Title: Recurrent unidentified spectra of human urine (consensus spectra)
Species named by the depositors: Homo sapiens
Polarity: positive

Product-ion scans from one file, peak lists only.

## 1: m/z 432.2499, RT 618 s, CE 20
432.2493 (int. 100)
256.0964 (int. 2)
130.0651 (int. 1)
114.0664 (int. 14)

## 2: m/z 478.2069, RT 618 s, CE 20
437.0080 (int. 12)
417.0506 (int. 4)
399.0394 (int. 7)
375.0627 (int. 14)
358.0558 (int. 6)
357.0526 (int. 35)
303.9567 (int. 9)
214.0935 (int. 10)
213.0902 (int. 100)

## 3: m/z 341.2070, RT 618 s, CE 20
341.2070 (int. 100)
318.0855 (int. 2)
300.0739 (int. 1)
282.1332 (int. 2)
220.9965 (int. 2)
165.0876 (int. 2)
165.0536 (int. 1)
85.0269 (int. 6)
69.0683 (int. 6)
60.0792 (int. 3)

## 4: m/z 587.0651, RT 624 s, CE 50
339.0417 (int. 8)
332.0445 (int. 8)
314.0338 (int. 7)
303.9563 (int. 10)
239.9943 (int. 6)
225.0073 (int. 6)
223.9993 (int. 34)
206.9966 (int. 7)
179.0016 (int. 7)
134.0587 (int. 100)

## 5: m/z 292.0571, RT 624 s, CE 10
268.9958 (int. 3)
250.9855 (int. 5)
232.0255 (int. 80)
152.0693 (int. 100)
61.0399 (int. 18)

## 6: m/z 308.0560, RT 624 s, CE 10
308.0561 (int. 100)
285.1010 (int. 2)
284.0448 (int. 26)
282.0766 (int. 4)
267.1320 (int. 1)
266.0340 (int. 37)
264.0658 (int. 4)
264.0308 (int. 5)
248.0238 (int. 6)
135.0443 (int. 3)

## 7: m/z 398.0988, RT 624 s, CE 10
398.0992 (int. 100)
294.1153 (int. 1)
135.0442 (int. 1)

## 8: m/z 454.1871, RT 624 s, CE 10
454.1871 (int. 100)
429.4563 (int. 1)
410.1975 (int. 4)
342.3832 (int. 1)
243.1232 (int. 1)
239.1978 (int. 1)
194.1600 (int. 1)
170.0036 (int. 1)
152.9816 (int. 1)
101.0402 (int. 1)

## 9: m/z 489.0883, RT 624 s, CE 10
489.0881 (int. 100)
429.0323 (int. 3)
368.0682 (int. 10)
337.1042 (int. 2)
325.2895 (int. 1)
270.8762 (int. 1)
253.1077 (int. 1)
226.7610 (int. 1)
160.1925 (int. 1)
148.9590 (int. 1)

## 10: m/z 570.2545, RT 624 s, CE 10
361.0497 (int. 4)
326.1115 (int. 100)
267.1317 (int. 16)
68.9314 (int. 3)
62.0940 (int. 3)

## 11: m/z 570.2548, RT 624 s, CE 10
570.2466 (int. 4)
526.1274 (int. 4)
361.0474 (int. 16)
326.1117 (int. 100)
267.1320 (int. 11)

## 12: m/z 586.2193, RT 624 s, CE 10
586.2193 (int. 100)
518.6931 (int. 2)
513.2069 (int. 2)
326.1119 (int. 9)
217.1023 (int. 3)
201.0443 (int. 2)
160.1997 (int. 3)
112.1403 (int. 2)
102.0244 (int. 2)
97.0756 (int. 3)

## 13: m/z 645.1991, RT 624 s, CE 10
645.1998 (int. 100)
529.3225 (int. 3)
521.9843 (int. 3)
514.9995 (int. 3)
457.4316 (int. 3)
431.9542 (int. 3)
271.8991 (int. 3)
144.0227 (int. 3)
121.0700 (int. 3)
79.9647 (int. 3)

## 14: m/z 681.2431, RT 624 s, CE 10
681.2435 (int. 9)
560.2233 (int. 100)
473.1230 (int. 3)
384.1905 (int. 4)
330.1478 (int. 10)
209.1278 (int. 4)

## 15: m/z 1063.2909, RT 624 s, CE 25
313.1228 (int. 7)
312.1193 (int. 89)
291.1408 (int. 7)
290.1373 (int. 100)
168.1004 (int. 4)

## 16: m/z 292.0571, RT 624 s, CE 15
250.9853 (int. 3)
232.0255 (int. 77)
152.0693 (int. 100)
61.0400 (int. 18)

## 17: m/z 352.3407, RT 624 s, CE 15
352.3401 (int. 70)
334.0825 (int. 11)
329.3241 (int. 100)
311.3138 (int. 8)
311.0336 (int. 13)
177.0547 (int. 6)
141.0914 (int. 24)
135.0440 (int. 6)
93.0370 (int. 11)
75.0261 (int. 6)

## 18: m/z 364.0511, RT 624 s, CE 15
364.0504 (int. 100)
353.9572 (int. 2)
316.0469 (int. 8)
286.0380 (int. 2)
282.0624 (int. 2)
279.7404 (int. 2)
178.2279 (int. 3)
112.9933 (int. 2)
94.9338 (int. 2)
80.9195 (int. 2)

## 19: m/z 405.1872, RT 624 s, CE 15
405.1866 (int. 9)
363.0534 (int. 7)
345.0424 (int. 4)
268.1176 (int. 3)
229.1545 (int. 100)
229.0806 (int. 10)
229.0494 (int. 7)
211.1435 (int. 4)

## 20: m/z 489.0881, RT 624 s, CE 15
489.0881 (int. 100)
443.0863 (int. 2)
429.0342 (int. 2)
368.0680 (int. 48)
337.1037 (int. 14)
254.0925 (int. 3)

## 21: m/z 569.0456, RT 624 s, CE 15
569.0448 (int. 3)
489.0882 (int. 100)
448.0257 (int. 8)
368.0674 (int. 8)
360.0495 (int. 14)
316.0598 (int. 6)

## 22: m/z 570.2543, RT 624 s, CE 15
361.0487 (int. 6)
326.1118 (int. 100)
267.1320 (int. 16)

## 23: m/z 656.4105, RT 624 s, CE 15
656.4105 (int. 100)
618.9139 (int. 7)
464.1396 (int. 6)
440.9013 (int. 6)
357.0402 (int. 6)
326.1116 (int. 14)
303.9482 (int. 7)
274.0948 (int. 7)
270.3108 (int. 6)
178.2242 (int. 10)

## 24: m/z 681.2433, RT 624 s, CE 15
560.2233 (int. 100)
384.1923 (int. 10)
330.1476 (int. 13)
209.1283 (int. 10)
178.2142 (int. 3)

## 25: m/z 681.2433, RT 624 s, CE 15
564.6543 (int. 5)
560.2230 (int. 100)
505.1829 (int. 15)
505.1149 (int. 7)
384.1919 (int. 10)
330.1479 (int. 12)
283.1263 (int. 8)
209.1283 (int. 12)
180.8537 (int. 5)
178.2262 (int. 20)

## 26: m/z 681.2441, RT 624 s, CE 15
560.2238 (int. 100)
459.2198 (int. 4)
447.3304 (int. 4)
384.1920 (int. 11)
330.1484 (int. 11)
289.3553 (int. 5)
267.1306 (int. 6)
209.1284 (int. 15)
199.0430 (int. 4)
186.8405 (int. 4)

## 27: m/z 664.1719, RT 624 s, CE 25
361.0475 (int. 24)
360.0497 (int. 5)
343.0368 (int. 4)
335.0690 (int. 8)
317.0576 (int. 100)
316.0599 (int. 12)
315.0421 (int. 4)
289.0641 (int. 7)
288.0644 (int. 8)
274.0510 (int. 8)

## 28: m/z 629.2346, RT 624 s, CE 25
576.9164 (int. 7)
512.1907 (int. 6)
500.4373 (int. 5)
471.5700 (int. 5)
453.9822 (int. 6)
326.1118 (int. 100)
206.8635 (int. 7)
203.1751 (int. 7)
178.2279 (int. 18)
56.8969 (int. 5)

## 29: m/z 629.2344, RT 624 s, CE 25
326.1115 (int. 100)
309.0846 (int. 4)
178.2244 (int. 5)

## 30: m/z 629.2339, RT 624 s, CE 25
326.1117 (int. 100)
309.0850 (int. 3)
178.2156 (int. 6)
99.0020 (int. 3)

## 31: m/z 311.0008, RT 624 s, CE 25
305.9955 (int. 10)
288.9882 (int. 6)
287.9850 (int. 100)
269.9744 (int. 25)
208.0280 (int. 12)
198.0371 (int. 3)
190.0837 (int. 54)
168.1017 (int. 17)
124.1119 (int. 5)
85.0281 (int. 7)

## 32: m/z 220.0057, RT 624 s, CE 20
220.0060 (int. 30)
214.9992 (int. 100)
196.9886 (int. 84)
195.0092 (int. 27)
192.0662 (int. 12)
191.9957 (int. 6)
176.9987 (int. 45)
171.9934 (int. 27)
153.9829 (int. 41)
116.9621 (int. 13)

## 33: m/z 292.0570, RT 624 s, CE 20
232.0255 (int. 69)
152.0694 (int. 100)
61.0400 (int. 19)

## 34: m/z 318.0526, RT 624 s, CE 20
318.0515 (int. 100)
300.0407 (int. 63)
299.9892 (int. 11)
295.0907 (int. 24)
282.0301 (int. 8)
259.1174 (int. 8)
190.0034 (int. 48)
189.0062 (int. 7)
175.0970 (int. 7)
171.9933 (int. 30)

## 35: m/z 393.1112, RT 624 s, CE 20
393.1101 (int. 100)
335.1020 (int. 4)
331.1070 (int. 1)
217.0476 (int. 1)
199.0218 (int. 1)

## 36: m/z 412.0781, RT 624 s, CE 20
412.0778 (int. 100)
368.0893 (int. 2)
354.0729 (int. 9)
310.0828 (int. 3)
268.0491 (int. 3)
236.1647 (int. 3)
236.1282 (int. 5)
236.1106 (int. 2)
236.0913 (int. 9)
169.1330 (int. 4)

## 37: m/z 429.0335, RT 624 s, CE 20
359.0285 (int. 17)
341.0182 (int. 21)
325.0225 (int. 19)
313.0222 (int. 27)
281.0067 (int. 13)
271.0118 (int. 100)
254.0093 (int. 39)
253.1424 (int. 19)
253.1077 (int. 14)
253.0014 (int. 7)

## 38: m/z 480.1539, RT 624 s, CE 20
475.1492 (int. 25)
457.1376 (int. 17)
439.1279 (int. 17)
397.1175 (int. 31)
379.1066 (int. 100)
369.1223 (int. 11)
351.1118 (int. 33)
341.1270 (int. 8)
335.1177 (int. 9)
323.1166 (int. 16)

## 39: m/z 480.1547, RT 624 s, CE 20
480.1522 (int. 10)
475.1488 (int. 16)
457.1386 (int. 24)
439.1282 (int. 22)
397.1175 (int. 27)
379.1067 (int. 100)
351.1122 (int. 34)
323.1178 (int. 12)
304.1187 (int. 15)
304.0679 (int. 6)

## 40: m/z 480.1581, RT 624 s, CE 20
475.1509 (int. 16)
457.1391 (int. 31)
439.1269 (int. 27)
397.1171 (int. 23)
379.1072 (int. 100)
351.1118 (int. 35)
323.1174 (int. 17)
309.1011 (int. 8)
306.2238 (int. 6)
225.0762 (int. 6)

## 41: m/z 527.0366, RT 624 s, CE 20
504.0217 (int. 100)
486.0111 (int. 26)
409.9940 (int. 21)
397.9955 (int. 16)
382.0004 (int. 25)
370.0002 (int. 87)
355.9843 (int. 18)
327.9893 (int. 33)
310.9874 (int. 12)
288.0278 (int. 27)

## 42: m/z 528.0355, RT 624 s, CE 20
505.0199 (int. 86)
487.0093 (int. 41)
426.0275 (int. 24)
410.9923 (int. 24)
408.0172 (int. 53)
382.9982 (int. 35)
380.0221 (int. 28)
370.9982 (int. 100)
356.9817 (int. 18)
352.0280 (int. 28)

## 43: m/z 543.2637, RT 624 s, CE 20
499.2464 (int. 4)
455.2538 (int. 5)
340.1542 (int. 4)
283.1264 (int. 100)

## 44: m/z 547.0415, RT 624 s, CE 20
505.0208 (int. 30)
487.0092 (int. 69)
410.9933 (int. 11)
382.9975 (int. 29)
370.9971 (int. 100)
356.9825 (int. 15)
346.0137 (int. 12)
328.9884 (int. 13)
328.0034 (int. 19)
114.0663 (int. 11)

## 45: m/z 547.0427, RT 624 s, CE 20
505.0198 (int. 40)
487.0094 (int. 88)
410.9931 (int. 20)
398.9929 (int. 15)
389.0202 (int. 17)
382.9991 (int. 23)
370.9970 (int. 100)
356.9828 (int. 19)
346.0148 (int. 18)
328.0046 (int. 25)

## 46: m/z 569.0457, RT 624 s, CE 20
489.0885 (int. 100)
448.0253 (int. 23)
368.0684 (int. 44)
360.0494 (int. 9)
337.1043 (int. 13)
316.0596 (int. 6)
288.0645 (int. 3)

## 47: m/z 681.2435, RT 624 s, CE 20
560.2233 (int. 100)
384.1914 (int. 50)
352.1027 (int. 6)
330.1481 (int. 7)
209.1284 (int. 22)
192.1019 (int. 3)
178.2284 (int. 3)
148.1118 (int. 7)

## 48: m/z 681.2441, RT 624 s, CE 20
654.6265 (int. 4)
650.0761 (int. 4)
560.2237 (int. 100)
505.1837 (int. 4)
384.1917 (int. 45)
352.1022 (int. 7)
235.2399 (int. 4)
209.1283 (int. 24)
192.1017 (int. 5)
148.1120 (int. 5)

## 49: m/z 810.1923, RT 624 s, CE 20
415.0889 (int. 4)
400.1270 (int. 6)
399.1240 (int. 100)

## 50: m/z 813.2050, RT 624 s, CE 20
421.1058 (int. 28)
415.0895 (int. 100)

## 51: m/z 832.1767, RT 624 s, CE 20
434.0604 (int. 13)
422.1099 (int. 9)
421.1066 (int. 100)

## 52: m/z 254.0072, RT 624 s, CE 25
254.0072 (int. 7)
174.0510 (int. 100)

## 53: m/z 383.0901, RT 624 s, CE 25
377.9252 (int. 4)
287.9844 (int. 4)
207.0623 (int. 16)
174.0512 (int. 4)
153.0725 (int. 5)
152.0693 (int. 100)
134.0586 (int. 8)
110.0584 (int. 4)

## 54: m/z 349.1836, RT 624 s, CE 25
349.1835 (int. 100)
174.0546 (int. 1)

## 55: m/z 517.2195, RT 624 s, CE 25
517.2187 (int. 17)
341.1867 (int. 100)

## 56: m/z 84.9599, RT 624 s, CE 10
84.9599 (int. 100)
67.0542 (int. 1)
57.0335 (int. 1)
56.9650 (int. 14)
56.0497 (int. 5)

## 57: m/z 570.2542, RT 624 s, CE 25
326.1115 (int. 100)
317.0573 (int. 4)
309.0849 (int. 3)
267.1318 (int. 16)

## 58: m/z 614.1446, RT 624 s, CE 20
576.0007 (int. 5)
484.7847 (int. 6)
422.1104 (int. 9)
421.1060 (int. 82)
416.0899 (int. 6)
415.0887 (int. 100)
373.4348 (int. 6)
329.9946 (int. 6)
197.7910 (int. 6)
163.8165 (int. 6)

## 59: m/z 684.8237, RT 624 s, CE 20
567.2789 (int. 8)
535.2525 (int. 14)
470.2255 (int. 23)
450.2159 (int. 8)
430.0894 (int. 8)
365.1807 (int. 7)
301.1589 (int. 9)
300.1555 (int. 100)
268.1288 (int. 9)
70.0653 (int. 35)

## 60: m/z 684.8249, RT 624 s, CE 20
535.2510 (int. 19)
470.2253 (int. 21)
401.6908 (int. 6)
365.1820 (int. 7)
311.3526 (int. 6)
301.1593 (int. 6)
300.1556 (int. 100)
268.1294 (int. 8)
203.1033 (int. 8)
70.0653 (int. 32)

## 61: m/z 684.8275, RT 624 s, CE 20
567.2773 (int. 7)
535.2530 (int. 12)
470.2253 (int. 16)
450.2147 (int. 8)
430.0864 (int. 6)
429.0899 (int. 11)
401.6911 (int. 7)
301.1600 (int. 9)
300.1555 (int. 100)
70.0653 (int. 36)

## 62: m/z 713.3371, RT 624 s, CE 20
567.2766 (int. 9)
563.7605 (int. 9)
422.2038 (int. 14)
325.1505 (int. 16)
300.1554 (int. 100)
276.0414 (int. 9)
268.1289 (int. 10)
203.1026 (int. 13)
173.0917 (int. 12)
70.0652 (int. 40)

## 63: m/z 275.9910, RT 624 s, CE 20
275.9910 (int. 23)
197.0378 (int. 4)
196.0341 (int. 100)

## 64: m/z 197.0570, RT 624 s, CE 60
163.0280 (int. 18)
126.0439 (int. 10)
119.0018 (int. 25)
104.0308 (int. 18)
100.9912 (int. 11)
91.0230 (int. 18)
88.9912 (int. 10)
82.0177 (int. 14)
70.9806 (int. 14)
56.9649 (int. 100)

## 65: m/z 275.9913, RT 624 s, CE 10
275.9913 (int. 100)
236.0229 (int. 1)
234.9931 (int. 1)
234.0221 (int. 2)
197.0379 (int. 1)
196.0343 (int. 17)

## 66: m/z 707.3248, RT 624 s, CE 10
707.3240 (int. 44)
705.6483 (int. 13)
703.5683 (int. 15)
492.2516 (int. 50)
491.7504 (int. 100)
431.1874 (int. 44)
357.6839 (int. 14)
357.1819 (int. 66)
343.1845 (int. 16)
190.0822 (int. 53)

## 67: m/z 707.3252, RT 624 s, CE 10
707.3226 (int. 44)
703.5692 (int. 14)
703.3223 (int. 13)
703.0719 (int. 16)
492.2535 (int. 39)
491.7509 (int. 100)
431.1882 (int. 56)
357.6844 (int. 21)
357.1825 (int. 81)
190.0821 (int. 53)

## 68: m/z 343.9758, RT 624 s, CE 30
303.9566 (int. 13)
242.0057 (int. 7)
241.0025 (int. 87)
223.9958 (int. 8)
222.9918 (int. 100)
198.9917 (int. 10)
180.9810 (int. 32)
134.0587 (int. 5)
133.0845 (int. 34)
89.0581 (int. 72)

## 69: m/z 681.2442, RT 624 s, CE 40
384.1918 (int. 100)
339.1705 (int. 18)
321.0737 (int. 11)
255.1127 (int. 5)
176.0707 (int. 29)
148.1123 (int. 16)

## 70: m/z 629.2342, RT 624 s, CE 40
326.1116 (int. 100)
309.0854 (int. 21)
282.1086 (int. 7)
281.0900 (int. 12)
198.0528 (int. 10)
169.0582 (int. 8)
152.0318 (int. 9)
151.0479 (int. 9)
130.0652 (int. 8)
123.0530 (int. 13)

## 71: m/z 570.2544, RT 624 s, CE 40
326.1117 (int. 100)
317.0579 (int. 13)
309.0848 (int. 32)
281.0896 (int. 15)
274.0507 (int. 16)
267.1321 (int. 23)
250.0150 (int. 20)
169.0585 (int. 14)
130.0651 (int. 13)
123.0531 (int. 14)

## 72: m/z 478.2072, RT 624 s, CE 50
339.0423 (int. 6)
224.0002 (int. 39)
221.9844 (int. 7)
214.0942 (int. 9)
213.0907 (int. 85)
181.0645 (int. 13)
153.0697 (int. 7)
135.0630 (int. 8)
134.0597 (int. 100)
110.0709 (int. 8)

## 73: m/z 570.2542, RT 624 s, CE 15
326.1114 (int. 100)
267.1318 (int. 14)

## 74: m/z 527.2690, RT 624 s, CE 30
331.0637 (int. 4)
324.1596 (int. 8)
307.1341 (int. 6)
283.1266 (int. 100)
267.1315 (int. 61)
266.1002 (int. 5)
257.1175 (int. 12)
239.1072 (int. 6)
178.2260 (int. 12)
123.0529 (int. 4)

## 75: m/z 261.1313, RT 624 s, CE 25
261.1313 (int. 100)
238.0168 (int. 1)

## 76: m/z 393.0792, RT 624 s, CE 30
374.0557 (int. 18)
306.0392 (int. 13)
287.9842 (int. 16)
241.9655 (int. 21)
217.0461 (int. 45)
199.0200 (int. 100)
183.1114 (int. 29)
181.0094 (int. 40)
155.1164 (int. 32)
134.0585 (int. 22)

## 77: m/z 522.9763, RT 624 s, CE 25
461.0298 (int. 5)
444.0223 (int. 12)
443.0192 (int. 100)
381.0730 (int. 4)
363.0622 (int. 25)
309.9662 (int. 4)
275.9906 (int. 4)
174.0515 (int. 6)

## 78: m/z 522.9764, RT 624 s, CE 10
522.9762 (int. 100)
461.0302 (int. 1)
444.0225 (int. 2)
443.0193 (int. 17)
275.9906 (int. 9)
254.0085 (int. 1)
174.0515 (int. 1)

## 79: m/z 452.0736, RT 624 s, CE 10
452.0734 (int. 100)
276.0414 (int. 1)

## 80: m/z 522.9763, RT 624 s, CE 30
444.0223 (int. 9)
443.0192 (int. 78)
381.0729 (int. 13)
364.0656 (int. 11)
363.0622 (int. 100)
309.9662 (int. 14)
291.9557 (int. 5)
230.0092 (int. 6)
196.0336 (int. 5)
174.0516 (int. 19)

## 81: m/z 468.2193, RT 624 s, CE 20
114.0664 (int. 100)

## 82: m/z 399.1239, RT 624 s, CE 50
341.1183 (int. 100)
301.1257 (int. 10)
273.1309 (int. 6)
239.0866 (int. 10)
223.1441 (int. 3)
209.0760 (int. 3)
151.0340 (int. 5)

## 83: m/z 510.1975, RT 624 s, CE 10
510.1972 (int. 100)
334.1651 (int. 2)

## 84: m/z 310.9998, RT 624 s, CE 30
305.9946 (int. 23)
287.9840 (int. 100)
269.9732 (int. 17)
226.0379 (int. 13)
208.0274 (int. 33)
206.0118 (int. 4)

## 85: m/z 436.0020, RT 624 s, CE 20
436.0021 (int. 24)
392.0663 (int. 9)
375.0627 (int. 39)
374.0556 (int. 70)
372.0400 (int. 14)
357.0527 (int. 89)
356.0443 (int. 30)
303.9568 (int. 100)
285.9462 (int. 29)
134.0591 (int. 19)

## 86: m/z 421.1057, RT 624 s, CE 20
421.1057 (int. 100)
245.0785 (int. 1)

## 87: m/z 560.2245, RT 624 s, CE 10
560.2241 (int. 100)
384.1923 (int. 6)

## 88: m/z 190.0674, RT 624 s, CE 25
190.0676 (int. 29)
168.0544 (int. 10)
163.0279 (int. 4)
161.0648 (int. 100)
152.0595 (int. 7)
148.0570 (int. 4)
146.0413 (int. 4)
139.0517 (int. 51)
126.0439 (int. 16)
117.0386 (int. 6)

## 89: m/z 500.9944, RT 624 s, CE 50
305.9950 (int. 20)
288.9877 (int. 6)
287.9844 (int. 100)
269.9738 (int. 18)
226.0380 (int. 24)
224.0224 (int. 5)
208.0274 (int. 64)
206.0118 (int. 8)
134.0117 (int. 4)
116.0011 (int. 6)

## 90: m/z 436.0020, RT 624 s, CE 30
375.0627 (int. 24)
374.0556 (int. 47)
357.0527 (int. 63)
356.0443 (int. 24)
332.0450 (int. 14)
314.0343 (int. 12)
303.9568 (int. 100)
285.9462 (int. 33)
223.9998 (int. 21)
134.0592 (int. 95)

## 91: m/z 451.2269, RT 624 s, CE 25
391.1943 (int. 100)
275.0897 (int. 7)

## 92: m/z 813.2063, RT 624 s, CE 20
421.1060 (int. 31)
415.0892 (int. 100)

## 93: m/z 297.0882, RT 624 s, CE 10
297.0881 (int. 100)
200.0353 (int. 2)

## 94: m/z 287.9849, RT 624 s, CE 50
226.0386 (int. 31)
209.0315 (int. 5)
208.0280 (int. 100)
190.0174 (int. 8)
167.0014 (int. 5)
134.0122 (int. 7)
116.0016 (int. 9)
97.9910 (int. 4)

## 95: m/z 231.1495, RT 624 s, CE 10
231.1496 (int. 100)
208.0055 (int. 1)
203.0344 (int. 2)
203.0066 (int. 2)
185.0965 (int. 1)
160.0760 (int. 2)
132.0768 (int. 1)

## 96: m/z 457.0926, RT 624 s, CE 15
457.0924 (int. 100)
431.1132 (int. 3)
413.1025 (int. 10)
405.1342 (int. 1)
387.1231 (int. 10)
352.0625 (int. 2)
284.0447 (int. 6)
281.1021 (int. 1)
266.0339 (int. 8)
135.0441 (int. 1)

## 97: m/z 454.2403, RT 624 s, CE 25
114.0665 (int. 100)

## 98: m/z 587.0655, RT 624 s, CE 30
427.9742 (int. 10)
375.0627 (int. 56)
374.0549 (int. 40)
358.0553 (int. 6)
357.0522 (int. 100)
356.0433 (int. 14)
321.9667 (int. 6)
303.9562 (int. 61)
285.9457 (int. 13)
134.0587 (int. 18)

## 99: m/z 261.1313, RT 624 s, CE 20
261.1314 (int. 100)

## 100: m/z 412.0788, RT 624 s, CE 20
412.0785 (int. 100)
368.0885 (int. 3)
354.0727 (int. 10)
310.0819 (int. 1)

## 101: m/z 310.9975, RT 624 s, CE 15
305.9929 (int. 49)
287.9824 (int. 100)
269.9717 (int. 9)

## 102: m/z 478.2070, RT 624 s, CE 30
375.0625 (int. 16)
363.1127 (int. 3)
358.0558 (int. 6)
357.0526 (int. 35)
304.9593 (int. 4)
303.9566 (int. 18)
285.9460 (int. 5)
214.0935 (int. 10)
213.0901 (int. 100)
134.0589 (int. 9)

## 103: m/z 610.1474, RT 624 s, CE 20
530.0906 (int. 5)
380.1304 (int. 8)
379.1269 (int. 100)
379.0355 (int. 6)

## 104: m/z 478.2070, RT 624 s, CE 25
437.0077 (int. 3)
399.0394 (int. 5)
375.0626 (int. 20)
358.0557 (int. 7)
357.0525 (int. 39)
304.9592 (int. 4)
303.9564 (int. 16)
285.9458 (int. 4)
214.0933 (int. 9)
213.0899 (int. 100)

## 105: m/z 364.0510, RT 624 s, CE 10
364.0509 (int. 100)
346.1329 (int. 1)
341.0826 (int. 2)
323.0710 (int. 3)
316.0476 (int. 2)
171.1016 (int. 1)
153.0909 (int. 1)

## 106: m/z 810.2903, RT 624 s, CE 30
291.1413 (int. 8)
290.1379 (int. 100)
168.1010 (int. 14)

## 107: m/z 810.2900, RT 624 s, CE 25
291.1412 (int. 9)
290.1379 (int. 100)
168.1009 (int. 4)

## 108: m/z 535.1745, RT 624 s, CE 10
535.1743 (int. 100)
384.1441 (int. 1)
360.0562 (int. 1)
359.1417 (int. 1)
275.9908 (int. 1)

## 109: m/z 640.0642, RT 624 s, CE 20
464.0317 (int. 12)
446.0054 (int. 15)
427.9951 (int. 7)
305.9941 (int. 34)
288.9866 (int. 4)
287.9834 (int. 100)
275.9897 (int. 7)
269.9727 (int. 12)
232.0257 (int. 6)
152.0686 (int. 5)

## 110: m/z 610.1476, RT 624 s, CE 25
530.0905 (int. 6)
380.1303 (int. 9)
379.1270 (int. 100)
379.0355 (int. 7)

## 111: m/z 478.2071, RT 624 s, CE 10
478.2068 (int. 34)
438.0127 (int. 17)
437.0087 (int. 100)
417.0503 (int. 7)
399.0390 (int. 5)
389.1226 (int. 4)
357.0525 (int. 6)
214.0933 (int. 8)
213.0899 (int. 91)
90.0898 (int. 6)

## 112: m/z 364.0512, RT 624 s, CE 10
364.0512 (int. 100)
346.1339 (int. 1)
316.0481 (int. 1)
178.2256 (int. 1)

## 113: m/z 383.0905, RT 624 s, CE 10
383.0951 (int. 24)
377.9253 (int. 3)
207.0625 (int. 8)
153.0728 (int. 5)
152.0694 (int. 100)

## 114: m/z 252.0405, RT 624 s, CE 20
252.0405 (int. 100)
250.0249 (int. 10)
247.0491 (int. 9)
229.0386 (int. 40)
228.9242 (int. 9)
228.9131 (int. 20)
208.0143 (int. 66)
205.9987 (int. 14)
181.9986 (int. 33)
163.9880 (int. 21)

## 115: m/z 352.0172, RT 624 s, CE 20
347.0115 (int. 51)
329.3243 (int. 30)
329.0007 (int. 100)
311.0924 (int. 6)
310.9904 (int. 9)
267.0545 (int. 11)
257.0206 (int. 6)
249.0439 (int. 19)
239.0103 (int. 9)
93.0367 (int. 11)

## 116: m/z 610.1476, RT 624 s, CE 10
610.1470 (int. 10)
458.9914 (int. 3)
380.1306 (int. 7)
379.1270 (int. 100)

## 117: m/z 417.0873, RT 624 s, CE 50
257.0498 (int. 12)
213.0237 (int. 89)
201.0238 (int. 16)
187.0082 (int. 100)
168.9976 (int. 22)
156.9977 (int. 44)
142.9819 (int. 47)
130.9819 (int. 15)
116.9664 (int. 13)
103.0392 (int. 12)

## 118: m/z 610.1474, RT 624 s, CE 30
530.0902 (int. 10)
397.0375 (int. 3)
380.1305 (int. 8)
380.0380 (int. 4)
379.1269 (int. 100)
379.0353 (int. 11)
277.0951 (int. 8)
